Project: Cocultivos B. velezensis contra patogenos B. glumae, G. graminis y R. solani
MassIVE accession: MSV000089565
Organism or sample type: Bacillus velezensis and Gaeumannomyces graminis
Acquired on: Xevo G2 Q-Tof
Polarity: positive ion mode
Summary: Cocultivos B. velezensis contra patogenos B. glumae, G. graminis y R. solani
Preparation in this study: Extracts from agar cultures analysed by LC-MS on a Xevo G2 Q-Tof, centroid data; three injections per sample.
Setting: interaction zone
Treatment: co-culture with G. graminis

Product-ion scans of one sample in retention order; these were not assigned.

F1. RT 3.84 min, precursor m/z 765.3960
* 105.075: 1
* 107.053: 2
* 119.086: 2
* 131.095: 3
* 135.085: 1
* 135.125: 2
* 143.086: 2
* 145.104: 2
* 145.156: 1
* 169.090: 1
* 171.116: 2
* 197.133: 2
* 200.161: 1
* 237.175: 1
* 256.155: 2
* 274.118: 1
* 301.059: 11
* 302.069: 3
* 303.074: 100
* 304.077: 7
* 371.247: 2
* 390.079: 2
* 409.806: 2
* 434.228: 1
* 437.198: 1
* 441.313: 5
* 443.333: 2
* 483.292: 2
* 485.311: 48
* 486.315: 13
* 487.321: 15
* 488.335: 6
* 540.360: 4
* 747.381: 5
* 748.393: 2
* 765.393: 4

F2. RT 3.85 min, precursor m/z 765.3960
* 91.058: 3
* 93.072: 3
* 107.089: 2
* 119.096: 3
* 121.101: 1
* 121.109: 2
* 122.074: 1
* 132.093: 2
* 133.110: 3
* 136.120: 1
* 144.099: 2
* 155.086: 2
* 267.886: 4
* 301.057: 14
* 302.076: 2
* 303.076: 100
* 304.077: 5
* 305.087: 3
* 310.372: 3
* 362.262: 2
* 366.207: 2
* 368.139: 1
* 438.190: 4
* 441.317: 2
* 441.339: 2
* 469.309: 3
* 485.310: 39
* 486.309: 15
* 487.335: 12
* 488.328: 4
* 503.328: 2
* 703.402: 2
* 732.866: 2
* 747.381: 3
* 751.693: 1
* 765.393: 14

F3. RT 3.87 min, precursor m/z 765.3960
* 81.070: 4
* 95.093: 8
* 96.091: 5
* 105.076: 6
* 116.057: 2
* 127.055: 2
* 145.105: 4
* 147.088: 2
* 152.033: 2
* 152.118: 2
* 184.135: 2
* 201.126: 2
* 203.056: 5
* 220.100: 3
* 228.073: 2
* 283.177: 4
* 285.054: 2
* 301.057: 11
* 303.074: 100
* 304.081: 3
* 349.176: 2
* 374.153: 3
* 389.240: 2
* 407.127: 2
* 424.327: 3
* 439.660: 4
* 441.325: 3
* 442.316: 3
* 485.311: 24
* 486.320: 14
* 487.321: 19
* 488.320: 13
* 488.369: 3
* 747.389: 12
* 748.375: 2
* 765.397: 19

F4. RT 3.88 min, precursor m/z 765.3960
* 91.059: 4
* 93.071: 4
* 117.075: 6
* 133.101: 3
* 151.088: 5
* 155.089: 7
* 165.058: 4
* 175.139: 6
* 194.115: 3
* 195.120: 7
* 208.144: 3
* 260.209: 3
* 301.060: 22
* 302.056: 4
* 303.078: 100
* 304.077: 11
* 324.123: 3
* 338.409: 3
* 366.796: 4
* 419.192: 3
* 441.270: 3
* 441.332: 6
* 443.348: 4
* 485.305: 4
* 485.322: 8
* 485.337: 4
* 486.324: 14
* 487.325: 13
* 488.334: 7
* 503.322: 7
* 570.240: 4
* 637.231: 3
* 693.369: 3
* 747.371: 6
* 748.384: 9
* 765.397: 52

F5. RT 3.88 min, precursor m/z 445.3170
* 81.074: 20
* 91.055: 57
* 95.089: 42
* 103.056: 27
* 105.073: 100
* 106.081: 20
* 109.067: 25
* 109.100: 22
* 115.060: 19
* 117.072: 20
* 121.099: 21
* 129.073: 48
* 130.080: 53
* 131.089: 73
* 133.109: 51
* 137.059: 21
* 142.080: 60
* 143.092: 37
* 145.108: 23
* 148.127: 28
* 154.080: 18
* 155.091: 42
* 157.106: 71
* 159.123: 24
* 169.109: 24
* 171.121: 17
* 173.069: 23
* 181.108: 22
* 183.122: 72
* 196.120: 22
* 197.137: 37
* 207.120: 17
* 225.168: 41
* 237.157: 20
* 249.169: 19
* 345.120: 28

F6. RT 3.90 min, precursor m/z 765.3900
* 93.069: 4
* 107.091: 3
* 115.081: 3
* 116.065: 4
* 119.090: 5
* 135.118: 3
* 180.964: 3
* 182.123: 3
* 203.056: 4
* 239.103: 4
* 241.063: 4
* 250.168: 3
* 285.064: 9
* 298.285: 3
* 301.066: 16
* 303.073: 100
* 304.088: 6
* 334.003: 4
* 352.188: 3
* 384.185: 5
* 403.218: 5
* 405.221: 3
* 418.807: 4
* 437.208: 5
* 441.322: 9
* 485.312: 22
* 485.359: 3
* 486.315: 7
* 487.331: 5
* 488.332: 7
* 489.316: 3
* 542.284: 4
* 584.299: 3
* 663.347: 4
* 747.372: 7
* 765.396: 25

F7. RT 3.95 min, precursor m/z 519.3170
* 86.100: 23
* 92.996: 3
* 98.986: 5
* 104.112: 53
* 105.112: 10
* 109.988: 4
* 114.087: 4
* 120.058: 5
* 125.004: 28
* 133.114: 3
* 140.109: 7
* 149.052: 3
* 160.029: 6
* 163.026: 3
* 166.063: 5
* 169.114: 3
* 184.077: 100
* 185.090: 3
* 186.084: 4
* 189.096: 5
* 199.041: 3
* 212.113: 11
* 215.119: 5
* 246.115: 4
* 281.051: 4
* 302.124: 6
* 329.268: 4
* 403.248: 3
* 409.217: 4
* 411.152: 4
* 414.152: 3
* 428.290: 4
* 435.047: 3
* 444.262: 5
* 501.305: 4
* 502.325: 4

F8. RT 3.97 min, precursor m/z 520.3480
* 86.100: 22
* 87.103: 2
* 91.060: 2
* 95.085: 2
* 98.986: 3
* 104.110: 36
* 105.115: 3
* 124.874: 1
* 125.003: 24
* 136.066: 1
* 166.052: 2
* 166.068: 4
* 184.078: 100
* 185.083: 5
* 212.033: 1
* 258.111: 1
* 312.028: 1
* 314.050: 1
* 406.294: 1

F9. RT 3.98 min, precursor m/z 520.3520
* 71.076: 2
* 86.100: 22
* 87.103: 2
* 93.075: 2
* 95.090: 2
* 98.987: 3
* 104.110: 49
* 104.136: 2
* 105.110: 3
* 106.117: 1
* 109.101: 1
* 125.003: 23
* 166.066: 6
* 184.078: 100
* 185.082: 5
* 230.117: 2
* 261.074: 1
* 414.116: 1
* 445.245: 1

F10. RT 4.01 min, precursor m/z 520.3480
* 60.086: 1
* 71.076: 2
* 86.099: 27
* 95.090: 1
* 98.985: 2
* 104.111: 55
* 125.004: 25
* 165.068: 1
* 166.066: 6
* 167.064: 1
* 184.078: 100
* 185.084: 3
* 185.097: 1
* 207.174: 1
* 212.038: 2
* 227.214: 1
* 353.105: 1
* 414.134: 1

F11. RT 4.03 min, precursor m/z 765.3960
* 91.059: 2
* 93.071: 2
* 105.075: 6
* 107.087: 2
* 129.079: 2
* 137.058: 4
* 143.089: 2
* 145.102: 4
* 171.121: 2
* 203.059: 2
* 229.125: 2
* 301.061: 27
* 302.061: 3
* 303.075: 100
* 304.081: 5
* 305.096: 3
* 305.240: 3
* 362.147: 2
* 371.233: 2
* 372.249: 3
* 419.210: 2
* 441.315: 2
* 441.335: 5
* 442.312: 2
* 442.346: 2
* 443.337: 3
* 450.270: 3
* 467.305: 2
* 485.310: 48
* 486.314: 11
* 487.322: 11
* 504.329: 2
* 506.266: 2
* 721.421: 2
* 747.402: 3
* 765.396: 63

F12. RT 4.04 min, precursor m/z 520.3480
* 71.075: 3
* 86.099: 27
* 95.089: 2
* 98.987: 2
* 104.111: 56
* 105.116: 2
* 125.003: 22
* 126.007: 2
* 126.040: 2
* 126.065: 1
* 166.064: 5
* 184.079: 100
* 185.081: 7
* 422.776: 1

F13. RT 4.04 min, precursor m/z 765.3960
* 93.072: 2
* 95.086: 2
* 105.074: 3
* 125.062: 2
* 133.099: 2
* 145.109: 3
* 171.121: 2
* 197.141: 1
* 203.049: 3
* 237.079: 1
* 247.121: 2
* 260.143: 2
* 301.061: 10
* 301.088: 2
* 303.076: 100
* 304.082: 11
* 321.281: 1
* 323.158: 3
* 371.246: 3
* 373.251: 2
* 390.099: 1
* 423.317: 3
* 441.321: 7
* 442.331: 2
* 443.336: 1
* 445.250: 1
* 467.293: 3
* 485.311: 30
* 486.316: 10
* 487.325: 17
* 488.321: 2
* 651.343: 1
* 721.401: 2
* 747.419: 2
* 748.389: 2
* 765.393: 54

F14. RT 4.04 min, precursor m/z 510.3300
* 69.074: 3
* 70.068: 2
* 71.085: 1
* 83.081: 2
* 91.058: 2
* 95.090: 8
* 96.078: 1
* 99.072: 3
* 109.101: 2
* 114.062: 1
* 114.094: 100
* 115.097: 11
* 119.103: 2
* 123.121: 2
* 127.084: 2
* 149.025: 1
* 149.141: 2
* 163.954: 2
* 168.087: 2
* 172.112: 2
* 174.942: 3
* 192.103: 2
* 201.148: 7
* 207.114: 2
* 212.107: 2
* 225.123: 2
* 228.188: 2
* 250.225: 5
* 264.105: 2
* 299.263: 22
* 300.273: 5
* 338.305: 2
* 339.307: 3
* 348.033: 1
* 390.082: 2
* 407.219: 2

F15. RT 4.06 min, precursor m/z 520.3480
* 71.078: 3
* 77.063: 1
* 79.055: 1
* 81.071: 3
* 86.099: 41
* 98.985: 2
* 103.054: 1
* 104.111: 62
* 105.115: 5
* 107.092: 1
* 114.096: 2
* 120.090: 1
* 121.099: 1
* 125.003: 35
* 126.009: 1
* 133.104: 2
* 137.070: 2
* 166.065: 6
* 173.062: 2
* 179.057: 1
* 184.078: 100
* 185.082: 6
* 243.177: 1
* 256.132: 2
* 260.125: 1
* 312.038: 1
* 314.063: 1
* 331.117: 1
* 337.286: 2
* 341.179: 1
* 407.787: 2
* 414.140: 3
* 416.105: 1
* 443.253: 1
* 477.356: 2
* 520.350: 3

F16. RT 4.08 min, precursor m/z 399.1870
* 71.086: 3
* 81.075: 6
* 83.092: 3
* 85.043: 3
* 86.098: 3
* 95.085: 9
* 120.074: 3
* 121.101: 3
* 124.869: 3
* 126.096: 4
* 130.083: 3
* 131.053: 4
* 143.160: 5
* 145.093: 10
* 156.076: 3
* 159.120: 3
* 165.051: 3
* 169.977: 3
* 170.058: 3
* 171.012: 3
* 171.954: 3
* 172.077: 3
* 173.102: 3
* 173.907: 5
* 178.076: 3
* 184.076: 5
* 193.120: 3
* 195.097: 9
* 220.026: 5
* 225.136: 3
* 278.870: 13
* 283.274: 3
* 296.302: 100
* 297.309: 16
* 311.912: 3
* 318.880: 3

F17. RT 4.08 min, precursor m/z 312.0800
* 59.994: 9
* 61.990: 2
* 67.060: 2
* 72.085: 3
* 77.040: 10
* 79.059: 15
* 80.060: 3
* 88.024: 100
* 89.027: 3
* 90.017: 2
* 90.024: 1
* 91.058: 58
* 92.060: 5
* 93.864: 2
* 107.055: 3
* 116.057: 56
* 117.050: 2
* 117.060: 2
* 118.050: 2
* 119.055: 3
* 126.126: 1
* 135.041: 1
* 135.050: 4
* 145.029: 2
* 150.027: 2
* 150.046: 2
* 166.120: 2
* 175.020: 2
* 193.002: 2
* 198.934: 1
* 209.882: 3
* 210.885: 4
* 211.885: 5
* 225.894: 2
* 227.876: 1
* 251.966: 1

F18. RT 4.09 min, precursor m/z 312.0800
* 59.992: 9
* 61.988: 4
* 76.956: 1
* 77.043: 7
* 79.058: 11
* 81.070: 1
* 88.025: 100
* 89.026: 4
* 90.022: 3
* 91.058: 53
* 93.067: 1
* 105.081: 1
* 107.054: 6
* 116.057: 48
* 117.061: 1
* 119.051: 3
* 128.060: 2
* 135.043: 4
* 136.052: 1
* 138.957: 2
* 145.032: 2
* 166.085: 1
* 168.039: 3
* 171.064: 1
* 185.074: 2
* 194.870: 2
* 209.882: 3
* 210.882: 2
* 211.879: 11
* 226.931: 2
* 228.957: 2
* 246.895: 1
* 247.899: 1
* 255.127: 1
* 272.009: 2
* 285.095: 2

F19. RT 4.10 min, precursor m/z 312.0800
* 59.992: 8
* 60.999: 2
* 62.982: 2
* 72.086: 1
* 77.042: 6
* 79.057: 13
* 81.073: 2
* 88.024: 100
* 89.025: 2
* 89.045: 2
* 90.023: 5
* 91.058: 49
* 92.060: 12
* 107.047: 3
* 107.055: 5
* 114.064: 1
* 115.056: 1
* 115.065: 1
* 116.057: 48
* 117.062: 6
* 118.050: 3
* 118.076: 1
* 119.051: 6
* 135.048: 6
* 184.994: 1
* 192.882: 2
* 209.878: 6
* 211.873: 5
* 216.942: 1
* 227.884: 1
* 247.913: 3
* 285.108: 2
* 286.170: 1

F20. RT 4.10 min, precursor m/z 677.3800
* 105.074: 1
* 140.081: 1
* 174.054: 1
* 174.114: 1
* 185.049: 2
* 259.082: 1
* 277.100: 1
* 331.109: 1
* 347.111: 3
* 349.117: 1
* 353.264: 2
* 382.138: 4
* 396.146: 1
* 438.801: 1
* 454.025: 2
* 470.076: 1
* 478.046: 1
* 479.068: 2
* 479.310: 1
* 480.051: 1
* 480.068: 1
* 481.066: 1
* 482.060: 1
* 496.067: 2
* 498.066: 3
* 501.287: 1
* 514.092: 3
* 515.070: 1
* 515.329: 47
* 516.039: 1
* 516.070: 1
* 516.328: 16
* 517.349: 1
* 597.327: 1
* 617.164: 1
* 677.382: 100

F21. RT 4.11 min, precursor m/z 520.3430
* 86.099: 21
* 104.111: 37
* 114.094: 3
* 125.003: 30
* 125.062: 3
* 137.071: 43
* 143.047: 2
* 147.054: 7
* 149.027: 2
* 152.033: 2
* 163.017: 2
* 166.071: 9
* 169.105: 3
* 182.057: 5
* 184.079: 79
* 184.129: 2
* 185.079: 5
* 194.043: 3
* 202.124: 3
* 206.111: 2
* 207.211: 2
* 208.129: 2
* 245.090: 2
* 266.120: 4
* 282.152: 2
* 290.115: 9
* 308.126: 15
* 326.116: 2
* 406.262: 5
* 407.260: 4
* 424.299: 2
* 456.207: 3
* 456.837: 3
* 484.340: 2
* 503.331: 3
* 520.349: 100

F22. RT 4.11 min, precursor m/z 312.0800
* 59.993: 17
* 77.038: 2
* 77.043: 2
* 79.056: 19
* 80.062: 3
* 88.025: 100
* 88.046: 1
* 90.021: 4
* 91.057: 64
* 92.055: 1
* 92.062: 2
* 95.056: 2
* 107.050: 6
* 112.080: 1
* 116.056: 64
* 117.000: 1
* 117.070: 2
* 119.057: 2
* 134.117: 1
* 135.045: 8
* 145.033: 1
* 165.068: 1
* 183.077: 2
* 192.093: 1
* 209.878: 3
* 210.880: 2
* 211.103: 2
* 211.882: 5
* 235.124: 2
* 252.910: 2

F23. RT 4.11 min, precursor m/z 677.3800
* 116.056: 2
* 132.054: 1
* 136.065: 1
* 137.082: 2
* 147.012: 1
* 151.035: 2
* 154.132: 1
* 170.106: 1
* 301.749: 1
* 335.962: 1
* 369.051: 2
* 377.194: 1
* 382.149: 3
* 383.148: 1
* 386.220: 1
* 407.235: 2
* 452.041: 2
* 454.051: 3
* 478.065: 3
* 480.047: 3
* 482.196: 1
* 496.077: 2
* 498.054: 2
* 498.089: 1
* 501.343: 1
* 514.083: 6
* 515.078: 3
* 515.327: 62
* 516.072: 7
* 516.103: 3
* 516.335: 11
* 516.378: 1
* 517.100: 2
* 526.225: 2
* 619.776: 1
* 677.384: 100

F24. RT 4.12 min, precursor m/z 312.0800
* 59.993: 11
* 60.989: 2
* 61.990: 2
* 77.044: 6
* 79.057: 18
* 88.025: 100
* 89.030: 4
* 90.022: 6
* 91.058: 68
* 92.063: 4
* 95.089: 1
* 103.058: 1
* 107.053: 10
* 116.056: 74
* 117.063: 8
* 118.040: 4
* 118.053: 5
* 119.049: 6
* 119.094: 2
* 135.050: 6
* 144.084: 2
* 150.047: 2
* 192.876: 2
* 198.940: 1
* 207.078: 1
* 209.875: 4
* 210.879: 9
* 211.875: 8
* 211.885: 2
* 227.894: 1
* 228.794: 1
* 229.885: 2
* 233.907: 1
* 240.081: 2
* 269.906: 2
* 274.146: 2

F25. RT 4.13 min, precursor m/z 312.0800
* 59.994: 8
* 61.992: 3
* 77.042: 2
* 79.059: 7
* 80.056: 2
* 88.025: 100
* 88.080: 2
* 89.029: 4
* 90.022: 4
* 91.057: 64
* 92.061: 3
* 107.055: 3
* 116.056: 62
* 117.051: 2
* 119.053: 2
* 135.046: 6
* 135.061: 1
* 168.049: 2
* 182.941: 1
* 209.876: 7
* 210.875: 2
* 211.878: 2
* 212.885: 2
* 235.124: 2
* 266.205: 1

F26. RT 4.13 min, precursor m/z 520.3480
* 81.072: 5
* 85.985: 3
* 86.099: 15
* 87.101: 6
* 104.110: 32
* 105.114: 5
* 107.088: 5
* 112.983: 8
* 119.042: 5
* 120.086: 5
* 125.004: 15
* 136.113: 4
* 137.075: 36
* 162.094: 3
* 163.021: 3
* 166.066: 16
* 184.077: 61
* 185.085: 5
* 194.042: 4
* 204.990: 3
* 214.097: 4
* 227.172: 5
* 238.005: 3
* 249.087: 4
* 259.094: 3
* 260.123: 4
* 269.046: 3
* 290.121: 4
* 292.800: 4
* 308.132: 11
* 309.135: 6
* 311.101: 3
* 337.281: 5
* 378.262: 4
* 407.223: 4
* 520.342: 100

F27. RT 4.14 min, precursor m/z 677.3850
* 70.073: 3
* 152.062: 4
* 221.126: 4
* 249.150: 5
* 312.123: 8
* 337.199: 4
* 360.195: 4
* 382.147: 16
* 383.139: 4
* 415.119: 3
* 452.034: 19
* 454.033: 24
* 455.039: 7
* 462.509: 3
* 464.080: 5
* 478.049: 22
* 479.053: 9
* 479.081: 4
* 480.052: 8
* 480.076: 9
* 482.049: 9
* 496.060: 43
* 497.074: 5
* 498.065: 14
* 499.093: 3
* 514.081: 33
* 515.082: 7
* 515.325: 72
* 516.075: 41
* 516.334: 20
* 517.089: 10
* 520.332: 5
* 557.174: 4
* 584.362: 4
* 629.162: 4
* 677.387: 100

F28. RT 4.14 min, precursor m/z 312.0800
* 59.990: 3
* 59.996: 3
* 65.043: 2
* 72.088: 1
* 77.042: 3
* 79.056: 16
* 80.056: 1
* 88.025: 100
* 89.028: 1
* 90.021: 3
* 91.057: 43
* 92.060: 7
* 107.054: 10
* 116.056: 59
* 117.060: 4
* 118.053: 2
* 119.094: 1
* 135.046: 4
* 137.063: 1
* 150.044: 2
* 153.072: 2
* 158.101: 1
* 160.066: 1
* 160.115: 1
* 164.929: 1
* 165.073: 2
* 181.095: 1
* 209.880: 4
* 210.883: 6
* 211.877: 4
* 221.060: 1
* 229.876: 2
* 285.114: 1

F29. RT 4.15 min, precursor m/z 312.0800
* 59.991: 4
* 72.047: 2
* 77.040: 5
* 78.046: 1
* 79.057: 13
* 79.071: 2
* 87.934: 1
* 88.025: 100
* 88.050: 1
* 89.027: 7
* 90.025: 6
* 90.052: 2
* 91.058: 61
* 92.062: 2
* 105.067: 1
* 107.052: 3
* 116.057: 63
* 117.062: 3
* 118.054: 2
* 119.054: 5
* 119.091: 2
* 130.077: 1
* 135.047: 5
* 159.117: 2
* 184.914: 2
* 198.930: 2
* 209.878: 2
* 210.888: 2
* 211.876: 5
* 212.867: 2
* 221.197: 2
* 227.884: 2
* 229.897: 2
* 230.893: 1
* 284.244: 6
* 285.111: 2

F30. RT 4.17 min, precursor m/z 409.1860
* 105.976: 1
* 130.067: 1
* 148.020: 2
* 150.018: 1
* 151.963: 100
* 152.964: 3
* 153.962: 36
* 165.978: 1
* 167.977: 1
* 169.973: 2
* 171.973: 1
* 174.077: 1
* 194.010: 69
* 195.015: 3
* 196.009: 30
* 197.009: 2
* 212.024: 17
* 214.022: 3
* 236.059: 48
* 237.062: 3
* 238.058: 28
* 239.059: 1
* 254.070: 10
* 256.068: 5
* 409.185: 2

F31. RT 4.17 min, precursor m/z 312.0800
* 59.993: 9
* 65.044: 3
* 77.044: 2
* 79.058: 7
* 88.025: 100
* 89.023: 5
* 90.021: 3
* 91.027: 4
* 91.058: 73
* 92.062: 3
* 100.080: 3
* 106.090: 2
* 107.047: 4
* 116.055: 49
* 117.066: 2
* 118.047: 4
* 119.051: 3
* 131.097: 2
* 135.046: 4
* 140.106: 2
* 150.053: 2
* 156.131: 2
* 180.095: 2
* 198.934: 2
* 209.885: 5
* 210.885: 4
* 211.880: 7
* 212.877: 6
* 227.894: 3
* 228.895: 3
* 230.893: 2
* 239.092: 3
* 246.897: 3
* 252.070: 3
* 266.071: 3
* 288.917: 2

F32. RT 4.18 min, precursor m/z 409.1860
* 86.099: 1
* 88.024: 2
* 103.958: 2
* 105.976: 2
* 151.963: 100
* 152.969: 3
* 153.961: 33
* 165.987: 1
* 169.974: 6
* 171.976: 2
* 172.116: 1
* 194.011: 89
* 195.011: 5
* 196.010: 28
* 212.021: 11
* 213.021: 1
* 214.019: 4
* 236.059: 55
* 237.061: 3
* 238.057: 19
* 239.062: 2
* 253.927: 1
* 254.068: 14
* 256.067: 3
* 335.076: 2
* 409.190: 2

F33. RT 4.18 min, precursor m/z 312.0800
* 59.994: 5
* 66.047: 2
* 77.043: 6
* 79.059: 17
* 88.024: 100
* 89.030: 2
* 90.014: 2
* 91.057: 59
* 93.076: 2
* 98.099: 3
* 103.056: 4
* 107.049: 5
* 109.065: 2
* 116.057: 54
* 116.124: 2
* 117.058: 8
* 118.056: 3
* 118.067: 2
* 119.045: 4
* 130.088: 2
* 135.038: 2
* 142.069: 2
* 144.079: 2
* 145.034: 3
* 145.104: 2
* 146.059: 2
* 160.086: 2
* 199.161: 2
* 199.925: 4
* 209.879: 9
* 210.878: 13
* 211.862: 3
* 211.883: 2
* 227.896: 3
* 228.900: 3
* 229.889: 3

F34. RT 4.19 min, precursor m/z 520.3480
* 86.102: 4
* 98.068: 2
* 104.111: 18
* 114.095: 17
* 122.062: 4
* 125.005: 16
* 131.083: 5
* 136.066: 6
* 137.074: 56
* 138.082: 4
* 142.074: 4
* 143.085: 2
* 144.042: 2
* 146.033: 2
* 163.049: 2
* 184.077: 48
* 185.079: 4
* 194.045: 7
* 221.119: 3
* 248.099: 5
* 260.109: 8
* 263.036: 2
* 266.122: 4
* 267.118: 2
* 281.925: 3
* 290.116: 3
* 291.129: 4
* 308.130: 24
* 308.163: 3
* 311.280: 3
* 378.271: 11
* 406.303: 5
* 407.240: 5
* 476.114: 4
* 477.334: 5
* 520.347: 100

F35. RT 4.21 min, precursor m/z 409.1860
* 103.959: 2
* 105.972: 1
* 137.951: 1
* 144.090: 2
* 148.024: 2
* 151.963: 100
* 152.968: 3
* 153.961: 33
* 154.961: 2
* 163.000: 1
* 169.977: 3
* 194.010: 79
* 195.012: 5
* 196.009: 28
* 197.012: 1
* 212.023: 14
* 214.021: 4
* 236.059: 58
* 237.060: 4
* 238.057: 25
* 239.065: 1
* 254.070: 9
* 255.070: 2
* 256.066: 6
* 390.096: 1
* 409.189: 3

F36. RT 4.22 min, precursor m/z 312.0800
* 59.993: 10
* 61.993: 3
* 77.039: 10
* 79.058: 20
* 85.046: 2
* 86.005: 3
* 88.025: 100
* 89.038: 2
* 91.058: 98
* 96.078: 2
* 105.030: 8
* 105.073: 2
* 107.052: 5
* 107.091: 2
* 109.099: 4
* 116.056: 61
* 119.037: 4
* 135.049: 4
* 136.055: 4
* 137.089: 3
* 148.030: 10
* 150.042: 2
* 172.089: 2
* 179.992: 5
* 183.120: 2
* 194.871: 2
* 195.192: 2
* 198.938: 2
* 199.983: 2
* 210.880: 8
* 211.884: 13
* 211.931: 3
* 212.881: 2
* 228.895: 4
* 230.882: 2
* 246.894: 2

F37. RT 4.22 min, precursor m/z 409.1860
* 88.026: 1
* 98.101: 2
* 99.102: 2
* 103.958: 2
* 105.956: 2
* 105.977: 2
* 108.922: 3
* 139.948: 2
* 144.090: 2
* 148.010: 1
* 148.026: 1
* 151.963: 100
* 152.970: 4
* 153.963: 32
* 154.948: 2
* 154.963: 2
* 155.962: 4
* 169.971: 4
* 170.969: 2
* 171.971: 1
* 172.126: 1
* 194.010: 70
* 194.879: 1
* 195.010: 4
* 195.124: 2
* 196.007: 27
* 198.008: 1
* 212.024: 16
* 214.022: 8
* 236.060: 54
* 237.059: 4
* 238.057: 26
* 254.071: 10
* 255.076: 2
* 256.068: 8
* 409.184: 4

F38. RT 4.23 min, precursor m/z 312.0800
* 59.994: 6
* 77.043: 3
* 79.059: 22
* 88.024: 87
* 91.058: 100
* 92.061: 7
* 96.082: 8
* 103.053: 4
* 105.034: 3
* 105.074: 3
* 107.059: 9
* 116.057: 55
* 117.042: 5
* 117.069: 5
* 118.069: 4
* 121.068: 5
* 122.073: 5
* 125.026: 4
* 128.065: 3
* 128.147: 8
* 131.095: 3
* 137.023: 3
* 149.020: 8
* 149.036: 3
* 150.042: 8
* 153.075: 5
* 167.082: 3
* 180.929: 4
* 210.878: 9
* 211.876: 17
* 224.066: 4
* 227.899: 4
* 228.877: 4
* 255.885: 3
* 270.105: 3
* 278.891: 6

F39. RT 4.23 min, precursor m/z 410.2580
* 113.972: 6
* 117.075: 8
* 141.978: 8
* 144.090: 5
* 150.985: 10
* 151.964: 100
* 152.035: 6
* 152.961: 6
* 153.960: 59
* 165.979: 7
* 166.013: 6
* 166.080: 6
* 169.980: 15
* 170.046: 4
* 171.973: 6
* 178.175: 10
* 180.106: 4
* 194.011: 81
* 195.019: 9
* 196.009: 58
* 196.121: 5
* 197.018: 4
* 198.004: 9
* 212.019: 19
* 213.022: 4
* 214.024: 8
* 224.149: 4
* 227.206: 8
* 236.060: 61
* 237.059: 15
* 238.058: 45
* 240.059: 4
* 254.080: 6
* 256.063: 4
* 257.074: 5
* 338.212: 5

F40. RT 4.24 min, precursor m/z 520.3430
* 71.074: 4
* 86.098: 10
* 104.110: 13
* 105.106: 3
* 114.094: 8
* 116.064: 3
* 128.064: 4
* 137.074: 52
* 138.075: 6
* 141.078: 5
* 145.112: 3
* 152.032: 5
* 153.082: 3
* 156.094: 7
* 157.098: 4
* 166.067: 3
* 183.061: 5
* 184.080: 24
* 212.150: 4
* 243.129: 3
* 249.099: 3
* 252.079: 3
* 257.124: 3
* 263.114: 3
* 266.114: 3
* 308.135: 14
* 309.119: 3
* 320.152: 4
* 378.258: 9
* 388.256: 7
* 406.259: 9
* 407.238: 3
* 487.255: 3
* 489.179: 5
* 502.369: 3
* 520.347: 100
